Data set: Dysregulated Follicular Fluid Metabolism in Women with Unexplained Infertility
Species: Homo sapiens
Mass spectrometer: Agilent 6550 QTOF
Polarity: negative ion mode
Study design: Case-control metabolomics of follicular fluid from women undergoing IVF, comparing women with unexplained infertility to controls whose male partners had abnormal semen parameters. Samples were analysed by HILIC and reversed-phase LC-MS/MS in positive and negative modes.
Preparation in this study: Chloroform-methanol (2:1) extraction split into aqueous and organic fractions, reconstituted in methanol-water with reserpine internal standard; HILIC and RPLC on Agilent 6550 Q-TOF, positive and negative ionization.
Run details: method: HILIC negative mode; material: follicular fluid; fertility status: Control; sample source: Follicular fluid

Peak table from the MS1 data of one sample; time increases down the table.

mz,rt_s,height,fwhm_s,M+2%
175.040,357,6.3e4,10,4
257.065,357,3.1e3,12,-
193.050,357,2.2e3,12,-
128.007,358,2.7e3,54,-
261.083,360,3.3e3,22,-
231.027,362,4.5e3,21,-
397.165,364,5.6e3,22,-
245.089,367,1.2e6,12,1
203.079,367,8.8e4,12,-
116.033,367,3.9e4,12,-
116.047,367,3.8e4,12,-
201.100,367,3.2e4,12,-
303.047,367,2.5e4,12,-
313.075,367,1.6e4,12,-
425.150,367,9.8e3,10,-
571.322,367,2.2e3,50,-
367.100,372,2.5e4,23,-
366.103,372,5.8e3,23,-
111.006,375,7.1e4,78,-
393.079,375,1.5e4,23,-
392.082,375,3.8e3,20,-
543.288,375,1.9e3,56,-
425.086,378,2.0e4,55,8
173.005,378,4.9e3,68,-
424.090,378,4.8e3,54,-
123.899,378,2.3e3,77,-
199.020,378,1.9e3,27,-
124.988,381,4.1e4,12,-
126.986,381,2.1e3,13,-
215.028,384,2.5e4,24,33
399.107,384,4.7e3,26,-
317.088,384,3.3e3,60,-
153.015,384,2.0e3,70,-
195.807,391,1.7e4,58,-
134.891,391,1.1e4,57,-
199.801,391,9.8e3,58,-
205.031,391,4.9e3,131,-
112.009,391,4.2e3,76,-
351.050,391,3.4e3,54,-
201.798,391,2.3e3,57,-
170.042,391,2.2e3,58,-
258.093,391,1.8e3,60,-
197.804,394,2.0e4,58,-
125.021,394,6.7e3,56,-
155.862,394,2.7e3,58,-
170.014,394,2.4e3,48,-
169.830,394,1.8e3,48,-
124.004,397,2.2e4,13,-
180.063,397,1.4e4,10,-
132.864,397,5.6e3,58,-
388.125,397,3.1e3,54,-
459.161,397,2.4e3,29,42
326.024,404,3.4e3,52,-
418.116,404,1.8e3,48,-
146.021,404,1.8e3,57,-
188.052,407,2.8e4,58,2
169.010,407,2.7e4,56,-
309.004,407,1.0e4,35,-
441.191,407,5.6e3,57,-
353.139,407,4.8e3,54,-
308.007,407,2.8e3,38,-
136.860,407,2.6e3,58,-
258.916,407,1.9e3,42,-
130.084,410,4.5e3,19,-
128.032,410,4.4e3,60,-
136.888,410,4.0e3,57,-
293.173,410,3.1e3,49,-
190.011,410,2.5e3,54,-
292.135,410,2.4e3,15,-
254.040,410,2.2e3,60,-
144.063,410,2.2e3,58,-
265.143,414,7.2e3,52,-
133.011,414,2.9e3,175,-
571.489,414,2.5e3,48,-
416.119,417,3.7e3,45,-
339.194,417,2.4e3,52,-
377.079,419,1.9e4,12,33
274.047,419,5.5e3,49,-
341.102,419,2.3e3,12,-
276.044,419,2.3e3,45,-
173.100,423,5.7e3,23,-
255.817,423,5.2e3,56,-
162.016,423,2.9e3,57,-
325.178,423,2.3e3,52,-
325.012,423,2.2e3,48,-
259.811,423,2.0e3,56,-
219.841,425,7.7e3,56,-
221.838,425,5.1e3,52,-
153.865,425,3.8e3,58,-
131.079,425,3.0e3,23,-
282.035,425,2.5e3,54,-
118.048,425,2.4e3,13,-
311.163,425,2.4e3,52,-
599.519,425,2.1e3,48,-
247.036,426,2.3e4,49,42
345.083,426,9.7e3,49,33
134.862,426,6.6e3,60,-
257.814,426,5.1e3,56,-
393.271,426,2.2e3,45,46
619.279,429,5.9e3,11,-
116.069,429,2.2e3,14,-
138.016,429,1.9e3,61,-
145.094,429,1.9e3,11,-
145.058,432,2.5e4,9,-
127.047,432,4.9e3,9,-
279.067,432,2.7e3,96,-
595.280,436,3.1e3,13,-
115.917,438,2.1e3,90,-
281.093,439,3.7e3,10,-
235.071,439,2.6e3,13,-
193.060,439,2.3e3,24,-
237.088,441,7.2e6,17,4
475.184,441,3.5e5,10,9
241.087,441,3.5e3,10,-
207.076,441,3.4e3,10,-
443.127,441,3.1e3,15,-
267.060,443,4.2e3,15,-
305.073,443,3.8e3,15,-
122.972,443,2.3e3,15,-
426.148,444,1.8e3,15,-
449.156,449,1.3e4,25,12
497.164,451,4.0e4,13,12
425.086,451,9.0e3,45,-
547.203,451,5.6e3,17,-
579.198,451,2.8e3,25,-
424.089,451,2.4e3,45,-
618.239,451,2.2e3,16,-
309.004,455,4.7e3,47,-
616.053,455,1.9e3,157,-
131.079,455,1.9e3,24,-
295.044,458,6.1e3,19,-
155.862,460,2.4e3,76,-
170.041,462,2.0e3,303,-
599.519,462,2.0e3,124,40
169.010,467,2.1e4,139,-
326.022,467,3.0e3,273,-
571.489,467,2.3e3,44,-
317.088,468,2.4e3,40,-
125.021,471,5.7e3,129,-
189.055,471,2.3e3,71,-
339.193,471,2.2e3,175,-
153.016,471,2.0e3,112,-
710.091,471,1.8e3,140,-
111.006,473,4.2e4,137,-
265.142,478,7.8e3,143,-
146.078,479,3.2e3,21,-
438.154,479,2.0e3,18,-
218.099,482,6.6e4,21,1
248.968,482,3.0e4,146,-
322.071,482,3.9e3,21,-
154.058,484,5.0e3,28,-
311.163,484,2.7e3,179,-
258.093,484,2.1e3,211,-
254.040,484,1.9e3,137,-
132.864,489,8.0e3,141,-
216.095,495,7.2e5,12,-
198.084,495,4.3e4,12,-
154.095,495,2.6e4,12,-
172.105,495,1.6e4,12,-
127.048,495,2.6e3,12,-
145.058,495,2.4e3,12,-
134.862,502,8.5e3,146,-
417.066,510,1.1e4,475,-
136.859,510,3.5e3,164,-
170.014,512,1.9e3,151,-
309.168,517,1.8e3,139,-
418.069,523,3.0e3,317,-
194.989,531,2.8e3,34,-
221.008,533,1.0e5,25,6
187.038,533,6.0e4,25,-
195.806,533,2.1e4,129,-
186.041,533,1.5e4,25,-
226.963,533,1.4e4,41,33
298.984,533,4.8e3,29,17
304.940,533,4.7e3,41,34
309.075,533,2.3e3,41,-
115.017,533,2.1e3,29,-
148.987,536,7.3e3,34,22
286.929,536,5.8e3,41,29
201.798,536,2.6e3,132,-
270.970,536,2.2e3,32,-
405.063,536,1.9e3,35,-
251.000,540,2.2e3,48,-
293.027,540,1.8e3,21,-
197.803,542,2.5e4,129,-
325.033,545,2.0e3,29,-
649.062,545,2.0e3,146,-
799.120,558,6.6e3,153,-
168.026,558,2.3e3,243,-
708.079,562,3.3e3,148,-
293.172,562,3.2e3,143,-
188.052,564,2.7e4,570,-
441.190,564,6.4e3,92,-
144.063,564,2.3e3,311,-
517.556,564,2.3e3,141,-
373.076,565,5.4e3,315,-
353.138,565,5.3e3,97,-
800.123,565,3.3e3,148,-
134.891,568,1.1e4,215,-
136.888,568,3.6e3,211,-
297.022,568,3.4e3,86,-
413.104,572,7.4e3,29,17
421.090,572,3.7e3,25,-
177.019,572,2.8e3,211,-
325.178,572,2.5e3,182,-
431.114,572,2.3e3,25,-
412.107,572,1.9e3,29,-
420.092,572,1.8e3,28,-
359.092,572,1.8e3,87,59
393.271,575,1.2e4,50,31
377.080,575,5.6e3,69,-
253.015,575,5.1e3,56,-
365.239,575,4.8e3,50,37
198.950,575,4.5e3,50,-
317.087,575,3.8e3,91,-
245.088,575,3.3e3,109,-
257.919,575,2.5e3,73,-
395.093,575,2.5e3,29,-
400.123,575,2.2e3,66,-
119.014,575,1.8e3,215,-
247.036,578,1.2e5,56,37
325.012,578,9.3e3,59,-
327.010,578,4.6e3,56,-
194.901,578,2.6e3,46,-
215.027,578,2.5e3,63,-
275.046,578,1.8e3,98,-
128.889,583,5.0e3,60,-
356.988,583,5.0e3,46,21
212.965,583,2.1e3,186,-
511.212,583,1.8e3,38,-
310.896,588,6.6e3,30,94
209.929,588,5.7e3,30,-
290.900,588,5.6e3,30,-
289.903,588,3.6e3,30,-
215.909,588,2.5e3,30,-
175.949,588,1.8e3,27,-
276.926,588,1.8e3,87,-
232.920,592,1.5e5,30,-
234.916,592,7.3e4,30,-
208.930,592,6.0e4,30,-
154.943,592,3.5e4,30,-
286.906,592,3.2e4,30,-
210.927,592,3.0e4,30,-
292.886,592,2.8e4,27,-
172.954,592,2.5e4,30,-
288.903,592,2.3e4,30,-
233.919,592,2.0e4,30,-
174.949,592,1.8e4,35,-
214.909,592,1.6e4,30,-
235.915,592,1.0e4,30,-
236.913,592,8.5e3,30,-
294.882,592,7.4e3,30,-
156.940,592,7.2e3,35,-
274.875,592,6.8e3,30,-
370.862,592,5.6e3,30,43
268.896,592,5.6e3,27,-
287.906,592,5.3e3,30,-
364.883,592,5.1e3,27,-
212.924,592,4.4e3,42,-
270.893,592,4.1e3,27,-
155.943,592,3.9e3,30,-
195.030,592,3.4e3,185,-
211.927,592,2.7e3,30,-
173.954,592,2.6e3,30,-
352.852,592,2.5e3,30,-
434.964,592,2.0e3,30,-
346.872,592,2.0e3,27,-
216.906,596,5.5e3,30,-
366.879,596,5.3e3,30,34
293.885,596,5.2e3,30,-
336.892,596,3.7e3,27,38
144.866,596,3.4e3,62,-
176.946,596,2.6e3,30,-
259.915,596,1.9e3,97,-
246.936,596,1.8e3,27,-
161.838,600,1.6e4,49,-
159.841,600,1.6e4,45,-
296.075,600,5.3e3,129,-
163.835,600,5.1e3,55,-
146.863,600,3.4e3,56,-
132.882,600,2.8e3,62,-
260.913,600,2.0e3,53,-
134.972,600,1.9e3,69,-
130.886,605,5.6e3,60,-
210.969,605,4.2e3,209,-
167.017,605,3.0e3,62,-
330.912,605,2.8e3,90,-
251.032,605,2.5e3,55,-
202.050,605,1.8e3,475,-
258.916,610,1.1e4,73,-
195.045,610,3.1e3,124,-
331.102,610,2.4e3,76,-
329.086,610,2.2e3,139,-
261.082,615,6.3e3,40,-
421.090,615,3.0e3,36,-
153.865,618,3.4e3,94,-
465.061,621,2.7e3,109,-
515.054,621,2.1e3,82,-
495.059,621,1.9e3,91,-
486.052,624,6.1e3,128,-
435.075,624,2.1e3,136,-
378.144,627,8.2e3,14,-
517.054,631,4.1e3,264,-
486.554,631,4.0e3,141,-
464.058,637,8.0e3,130,-
508.047,645,2.1e4,141,-
141.063,658,2.2e3,83,-
185.052,659,3.2e3,21,-
508.549,660,1.4e4,136,-
487.056,660,2.0e3,125,-
258.101,672,3.4e3,11,-
128.032,680,1.7e4,26,-
134.043,693,3.3e3,429,-
184.872,713,3.0e3,267,-
255.817,714,1.9e4,276,-
217.845,717,1.9e3,211,-
257.814,718,1.8e4,280,-
219.841,722,2.7e4,268,-
259.811,725,6.3e3,270,19
220.840,726,2.1e3,271,-
221.837,738,1.7e4,275,-
167.017,742,1.3e5,22,-
166.829,751,3.5e3,349,-
197.803,754,4.9e4,386,-
378.146,766,2.2e5,14,2
160.838,766,1.2e5,321,-
164.832,766,3.1e4,333,-
258.103,766,5.6e3,15,-
414.120,766,4.1e3,18,-
158.843,770,6.4e3,320,-
162.835,771,1.1e5,326,-
201.797,782,5.1e3,382,-
223.835,792,3.4e3,248,-
195.806,794,3.8e4,386,-
172.032,796,2.1e3,20,-
191.052,808,5.6e3,45,-
199.800,809,2.2e4,389,-
135.026,849,2.2e3,65,-
191.015,861,2.2e3,34,-
146.042,881,3.2e3,22,-
102.052,881,1.8e3,26,-
326.081,894,2.6e3,27,-
195.045,905,8.1e3,57,-
174.835,909,2.2e3,394,-
191.014,919,1.8e3,46,-
193.811,951,2.6e3,370,-
189.055,974,2.3e3,281,-
173.041,978,4.3e3,163,-
195.042,979,3.5e3,20,-
172.836,979,2.6e3,233,-
170.041,985,2.0e3,261,-
177.036,987,1.8e3,52,-
195.046,990,2.9e3,27,-
731.016,992,1.8e3,43,77
697.455,997,3.1e3,12,-
711.472,998,3.5e3,7,48
699.460,998,2.4e3,16,69
725.488,999,4.8e3,11,42
409.303,1001,2.4e3,10,-
464.058,1003,1.2e4,55,-
527.328,1003,3.7e3,12,-
581.424,1003,3.7e3,11,35
451.068,1003,2.0e3,50,-
508.048,1007,3.3e4,57,-
442.065,1007,1.9e3,55,-
486.052,1008,9.3e3,61,-
499.355,1008,5.8e3,11,-
517.053,1008,5.5e3,52,-
535.332,1008,3.5e3,13,46
495.056,1008,2.4e3,55,-
281.243,1008,2.4e3,13,-
485.339,1008,2.1e3,13,-
525.371,1008,2.0e3,8,-
457.309,1008,1.8e3,16,-
255.228,1009,6.1e3,18,-
155.862,1009,2.2e3,49,-
283.258,1012,8.0e3,12,-
153.865,1012,3.7e3,48,-
517.555,1015,3.4e3,46,-
951.042,1015,1.7e3,14,-
599.520,1021,1.5e4,25,36
487.054,1021,1.8e3,53,-
242.171,1023,2.3e3,41,-
236.100,1023,1.9e3,44,-
627.550,1026,4.1e3,22,31
353.194,1030,5.2e3,36,-
309.168,1033,9.6e3,32,-
421.219,1033,4.7e3,30,-
397.219,1033,2.6e3,37,-
293.173,1038,2.0e4,33,5
134.891,1038,1.9e4,226,-
473.275,1038,1.1e4,20,-
136.888,1038,7.4e3,217,-
666.050,1038,6.6e3,12,-
297.147,1038,4.7e3,35,-
291.026,1038,2.3e3,36,-
265.143,1041,4.5e4,33,6
337.199,1041,4.6e3,31,-
489.269,1041,2.1e3,20,-
311.163,1042,1.6e4,33,-
